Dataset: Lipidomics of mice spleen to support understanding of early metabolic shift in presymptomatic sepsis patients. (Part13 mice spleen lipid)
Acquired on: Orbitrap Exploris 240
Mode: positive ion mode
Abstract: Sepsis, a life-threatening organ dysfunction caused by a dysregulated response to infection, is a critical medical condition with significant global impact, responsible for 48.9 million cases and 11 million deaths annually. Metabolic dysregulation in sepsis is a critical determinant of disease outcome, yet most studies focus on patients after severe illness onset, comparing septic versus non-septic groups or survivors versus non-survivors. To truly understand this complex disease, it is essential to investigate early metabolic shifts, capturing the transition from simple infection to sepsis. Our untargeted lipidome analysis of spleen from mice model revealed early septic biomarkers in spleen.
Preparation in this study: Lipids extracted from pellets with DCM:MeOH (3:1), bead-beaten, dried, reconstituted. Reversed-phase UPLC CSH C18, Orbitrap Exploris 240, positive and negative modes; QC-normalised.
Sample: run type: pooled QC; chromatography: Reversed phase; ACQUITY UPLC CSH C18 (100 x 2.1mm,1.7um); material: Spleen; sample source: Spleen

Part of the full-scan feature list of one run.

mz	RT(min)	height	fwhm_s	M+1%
1148.306	11.72	8.4e5	13	114
1087.250	11.74	1.2e6	19	97
1119.223	11.74	7.6e5	15	90
794.569	11.75	1.5e6	11	49
1086.249	11.77	1.3e6	20	-
780.590	11.77	7.6e5	15	53
1065.134	11.77	6.5e5	17	100
770.570	11.78	2.5e6	12	50
1118.222	11.78	7.7e5	13	-
1089.249	11.79	8.1e5	19	60
1050.208	11.80	9.7e5	18	37
1072.234	11.82	3.1e6	19	97
960.361	11.85	1.1e6	10	88
1139.258	11.87	5.4e5	11	-
1162.291	11.88	8.9e5	10	113
1135.256	11.89	2.5e6	13	97
1134.255	11.91	2.2e6	12	-
774.540	11.91	1.1e6	12	48
838.632	11.93	4.4e6	13	54
1190.316	11.93	1.2e6	11	115
1132.330	11.95	1.0e6	12	97
1076.273	11.96	1.2e6	12	97
1078.268	11.99	1.2e6	12	63
759.638	12.01	4.6e6	14	47
788.269	12.02	3.7e6	10	72
728.230	12.02	1.6e6	11	72
785.653	12.05	1.5e6	14	52
772.621	12.06	1.7e6	14	48
1040.297	12.07	2.7e6	12	91
778.575	12.07	2.4e6	13	49
1030.281	12.07	1.1e6	12	48
950.201	12.07	9.7e5	12	90
1018.266	12.07	5.7e5	10	-
728.559	12.07	5.2e5	22	49
1026.281	12.08	3.4e6	12	97
990.189	12.08	1.2e6	12	-
949.199	12.08	1.0e6	12	-
989.183	12.08	8.7e5	10	-
704.559	12.08	5.3e5	14	44
1005.166	12.09	3.7e6	12	91
